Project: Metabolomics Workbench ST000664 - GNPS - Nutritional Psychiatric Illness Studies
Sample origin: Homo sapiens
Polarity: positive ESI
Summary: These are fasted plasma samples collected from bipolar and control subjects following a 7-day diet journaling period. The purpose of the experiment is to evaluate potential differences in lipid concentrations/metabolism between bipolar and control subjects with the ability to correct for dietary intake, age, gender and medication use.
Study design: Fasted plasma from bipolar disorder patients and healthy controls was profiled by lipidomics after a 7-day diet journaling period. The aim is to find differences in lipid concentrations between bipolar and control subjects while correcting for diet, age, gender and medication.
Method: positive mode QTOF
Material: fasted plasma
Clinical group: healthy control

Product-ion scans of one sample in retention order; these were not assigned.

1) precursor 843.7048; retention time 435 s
184.0737; 20 / 785.5746; 3 / 785.6497; 100 / 843.6954; 14

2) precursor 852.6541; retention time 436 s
184.0731; 11 / 794.6022; 100

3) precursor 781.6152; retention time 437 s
598.5485; 16 / 640.5707; 4 / 722.5408; 28 / 781.6127; 100

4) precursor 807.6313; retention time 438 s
184.0731; 2 / 579.5374; 1 / 624.5661; 15 / 720.5408; 1 / 748.5579; 24 / 807.6290; 100

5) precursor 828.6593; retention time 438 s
184.0737; 17 / 770.6005; 100

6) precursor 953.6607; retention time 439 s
184.0735; 14 / 759.6310; 100 / 953.6622; 27

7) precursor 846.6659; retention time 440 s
184.0740; 13 / 788.6112; 100 / 846.6611; 18

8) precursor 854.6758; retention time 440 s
184.0736; 11 / 796.6179; 100 / 854.6694; 14

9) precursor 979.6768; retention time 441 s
184.0743; 14 / 785.6511; 100 / 979.6821; 21

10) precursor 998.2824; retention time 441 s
266.9979; 3 / 281.0547; 6 / 341.0174; 8 / 355.0699; 19 / 355.0881; 3 / 371.0949; 14 / 371.1139; 10 / 429.0867; 13 / 445.1160; 11 / 503.1009; 8 / 519.1343; 2 / 762.5992; 5 / 788.5806; 4 / 788.6145; 6 / 963.2080; 6 / 963.2500; 7 / 963.2871; 3 / 998.2823; 100

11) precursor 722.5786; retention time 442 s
579.5300; 11 / 580.5342; 16 / 581.5378; 100

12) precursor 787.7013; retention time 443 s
125.0009; 3 / 184.0738; 100 / 185.0766; 34 / 186.0779; 11 / 769.6424; 6 / 785.1264; 6

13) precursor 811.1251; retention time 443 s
125.0006; 3 / 184.0737; 100 / 793.6472; 7 / 809.0643; 5

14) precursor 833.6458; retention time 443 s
184.0722; 1 / 650.5790; 17 / 774.5717; 25 / 775.6074; 1 / 833.6439; 100

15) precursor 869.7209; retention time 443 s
184.0735; 19 / 811.6635; 100

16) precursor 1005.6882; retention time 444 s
184.0733; 12 / 811.6631; 100 / 1005.6809; 20

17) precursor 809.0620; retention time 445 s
146.9834; 5 / 184.0734; 88 / 185.0766; 5 / 624.5618; 18 / 625.5703; 77 / 626.5716; 15 / 627.5336; 4 / 667.5602; 13 / 668.5646; 7 / 748.5604; 21 / 749.5577; 100 / 750.5688; 32 / 751.5269; 7 / 784.5683; 5 / 784.6144; 4 / 785.6353; 4 / 788.6075; 13 / 789.6096; 4

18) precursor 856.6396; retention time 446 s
184.0736; 14 / 797.6155; 1 / 798.6261; 23 / 856.6396; 100

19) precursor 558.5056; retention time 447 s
285.2410; 35 / 313.2736; 38 / 523.4667; 100 / 541.4777; 5 / 558.5039; 15

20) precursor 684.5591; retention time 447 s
203.1786; 4 / 313.2587; 5 / 337.2730; 15 / 361.2703; 14 / 363.2844; 16 / 363.2994; 5 / 365.2982; 7 / 387.2829; 8 / 411.3168; 6 / 439.3274; 9 / 439.3491; 8 / 467.3572; 4 / 495.4359; 16 / 649.5006; 5 / 649.5234; 12 / 649.5493; 5 / 667.5226; 41 / 684.5514; 100

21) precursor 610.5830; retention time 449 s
59.0636; 100 / 263.2328; 10 / 267.0015; 20 / 281.0552; 21 / 283.2755; 35 / 310.3102; 14 / 311.2569; 11 / 313.2658; 15 / 337.2797; 15 / 355.0707; 31 / 375.9942; 16 / 534.5219; 14 / 575.4584; 20 / 575.4895; 70 / 575.5126; 44 / 592.5949; 15 / 593.4971; 20 / 593.5178; 30

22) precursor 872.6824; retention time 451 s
184.0736; 11 / 814.6257; 100 / 872.6705; 23

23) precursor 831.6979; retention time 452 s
184.0734; 37 / 773.6482; 100 / 831.6904; 85

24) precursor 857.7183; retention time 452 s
184.0733; 16 / 799.6564; 100

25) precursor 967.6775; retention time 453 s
184.0731; 15 / 773.6473; 100 / 967.6704; 25

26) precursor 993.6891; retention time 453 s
184.0729; 12 / 798.6246; 3 / 799.6576; 100 / 993.6866; 25

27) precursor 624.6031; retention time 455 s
59.0627; 21 / 195.0336; 3 / 237.0760; 2 / 237.0919; 3 / 314.2783; 2 / 338.2665; 2 / 339.2837; 1 / 371.0605; 2 / 372.0605; 2 / 431.1273; 1 / 525.5546; 2 / 548.5323; 4 / 548.5689; 2 / 589.5084; 10 / 606.5717; 2 / 606.6017; 1 / 607.4884; 4 / 624.6008; 100

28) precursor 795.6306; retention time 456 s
184.0741; 1 / 612.5650; 13 / 736.5566; 24 / 795.6284; 100

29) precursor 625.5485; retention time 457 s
59.0634; 43 / 165.0866; 5 / 195.0336; 15 / 237.0894; 24 / 294.2430; 5 / 300.2921; 2 / 431.1154; 13 / 590.4938; 8 / 625.5402; 100

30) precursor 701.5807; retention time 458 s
59.0636; 20 / 184.0740; 4 / 184.0970; 1 / 339.2936; 3 / 429.3787; 7 / 430.3727; 2 / 456.3273; 3 / 506.8143; 2 / 538.4868; 2 / 701.5732; 100

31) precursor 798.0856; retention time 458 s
125.0030; 6 / 184.0743; 100 / 613.5657; 7 / 655.5736; 5 / 656.5616; 23 / 656.5847; 10 / 657.5642; 55 / 737.5648; 6 / 738.5688; 20 / 739.4841; 9 / 762.5915; 6 / 773.6080; 5 / 773.6412; 9 / 774.6511; 14 / 774.6927; 5 / 795.6116; 7 / 795.6497; 20 / 796.0427; 5

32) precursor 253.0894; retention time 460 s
59.0638; 44 / 116.9691; 70 / 134.9799; 6 / 195.0369; 100 / 253.0892; 11

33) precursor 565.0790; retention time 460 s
116.9687; 3 / 195.0360; 25 / 268.9468; 5 / 310.9980; 3 / 329.0072; 9 / 353.0474; 3 / 371.0528; 100 / 565.0830; 11

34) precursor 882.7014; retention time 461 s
184.0726; 11 / 824.6458; 100 / 882.7004; 16

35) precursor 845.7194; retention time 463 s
184.0741; 21 / 787.6637; 100 / 845.7159; 14

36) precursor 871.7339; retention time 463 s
184.0739; 19 / 813.6796; 100 / 871.7353; 14

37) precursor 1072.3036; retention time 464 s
221.0866; 1 / 223.0639; 1 / 267.0052; 1 / 281.0549; 3 / 341.0121; 3 / 355.0685; 14 / 371.1039; 14 / 429.0822; 7 / 429.1304; 1 / 445.1211; 7 / 503.0981; 4 / 519.1420; 2 / 577.1342; 2 / 667.1755; 1 / 889.2366; 1 / 1037.2147; 2 / 1037.2782; 8 / 1072.2954; 100

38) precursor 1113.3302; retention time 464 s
59.0644; 3 / 803.6127; 11 / 813.6821; 3 / 1113.3174; 100

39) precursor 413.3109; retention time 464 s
136.9286; 4 / 148.8884; 7 / 162.9458; 20 / 222.0199; 5 / 232.9826; 37 / 250.9985; 7 / 264.2695; 16 / 281.1865; 4 / 293.0039; 50 / 311.0102; 13 / 348.3640; 3 / 353.0142; 5 / 353.0602; 4 / 378.2935; 3 / 398.3120; 3 / 404.3056; 31 / 404.8008; 3 / 413.3117; 100

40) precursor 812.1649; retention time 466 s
184.0738; 89 / 626.5855; 21 / 627.5916; 13 / 628.5887; 10 / 652.5969; 13 / 653.6012; 10 / 750.5782; 29 / 751.5694; 15 / 752.5724; 8 / 752.6005; 8 / 753.5861; 5 / 776.5884; 20 / 777.5953; 14 / 787.6675; 63 / 788.6694; 58 / 809.6429; 100 / 810.6437; 81 / 812.1662; 26

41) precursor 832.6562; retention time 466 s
184.0733; 13 / 630.6157; 3 / 774.6370; 100 / 832.6557; 79

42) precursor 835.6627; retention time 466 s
652.5968; 14 / 776.5884; 25 / 835.6604; 100

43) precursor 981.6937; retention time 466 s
184.0736; 15 / 787.6645; 100 / 981.6903; 20

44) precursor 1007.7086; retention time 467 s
184.0736; 13 / 813.6792; 100 / 1007.7042; 21

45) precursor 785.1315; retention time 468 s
184.0735; 100 / 602.5292; 6 / 644.5837; 11 / 781.5498; 5 / 782.5468; 4

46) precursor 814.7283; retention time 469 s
125.0006; 5 / 184.0740; 100 / 185.0766; 33 / 796.6699; 15 / 812.0665; 10

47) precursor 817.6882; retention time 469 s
184.0736; 100 / 185.0769; 18 / 186.0774; 8 / 758.5584; 3 / 759.5610; 62 / 809.6398; 4 / 815.0577; 3

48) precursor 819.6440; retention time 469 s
184.0730; 8 / 185.0770; 1 / 186.0772; 1 / 586.5865; 1 / 604.6058; 1 / 612.6066; 2 / 630.6157; 2 / 634.5817; 1 / 636.6162; 1 / 760.6036; 4 / 761.5817; 17 / 766.5380; 1 / 790.1137; 3 / 790.6118; 1 / 817.0600; 1 / 819.6547; 100

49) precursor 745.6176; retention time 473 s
184.0748; 6 / 236.2349; 3 / 264.2712; 3 / 550.6276; 5 / 586.5898; 26 / 604.5975; 74 / 684.5698; 4 / 727.6086; 11 / 745.6136; 100

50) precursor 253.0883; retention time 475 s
59.0637; 43 / 116.9691; 74 / 134.9782; 7 / 195.0370; 100 / 253.0909; 8

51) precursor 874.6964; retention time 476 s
184.0735; 20 / 816.6526; 100

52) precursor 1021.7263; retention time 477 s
184.0743; 11 / 827.6921; 100 / 1021.7184; 24

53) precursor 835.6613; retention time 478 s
652.5968; 14 / 776.5884; 25 / 832.9854; 1 / 835.6597; 100

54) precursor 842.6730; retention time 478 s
59.0639; 2 / 184.0743; 11 / 586.5909; 1 / 604.5953; 3 / 622.6046; 1 / 652.5979; 2 / 662.6623; 1 / 766.6444; 5 / 766.6942; 1 / 776.5906; 3 / 783.5610; 1 / 784.5813; 13 / 784.6759; 1 / 790.5858; 1 / 823.6851; 1 / 824.6822; 1 / 835.6585; 4 / 842.6807; 100

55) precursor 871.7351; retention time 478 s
184.0737; 16 / 813.6803; 100 / 871.7307; 18

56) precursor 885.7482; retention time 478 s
184.0732; 15 / 825.6688; 6 / 827.6934; 100

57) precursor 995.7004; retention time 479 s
184.0739; 14 / 801.6805; 100 / 995.7058; 25

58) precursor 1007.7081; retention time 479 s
184.0738; 13 / 813.6791; 100 / 1007.7059; 26

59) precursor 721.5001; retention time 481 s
59.0627; 2 / 184.0694; 1 / 184.0812; 2 / 185.0727; 1 / 349.1675; 1 / 579.5344; 5 / 580.5390; 27 / 580.5806; 1 / 606.5497; 1 / 661.4289; 2 / 661.4615; 1 / 721.4986; 100

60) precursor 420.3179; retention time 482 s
95.0858; 2 / 118.9256; 4 / 135.1149; 2 / 149.0304; 5 / 162.9489; 20 / 184.0706; 3 / 222.0166; 7 / 264.2701; 13 / 297.0056; 4 / 325.0406; 4 / 367.3301; 2 / 367.3439; 6 / 385.3033; 4 / 385.3506; 14 / 403.3117; 4 / 411.3163; 33 / 411.8098; 4 / 420.3186; 100
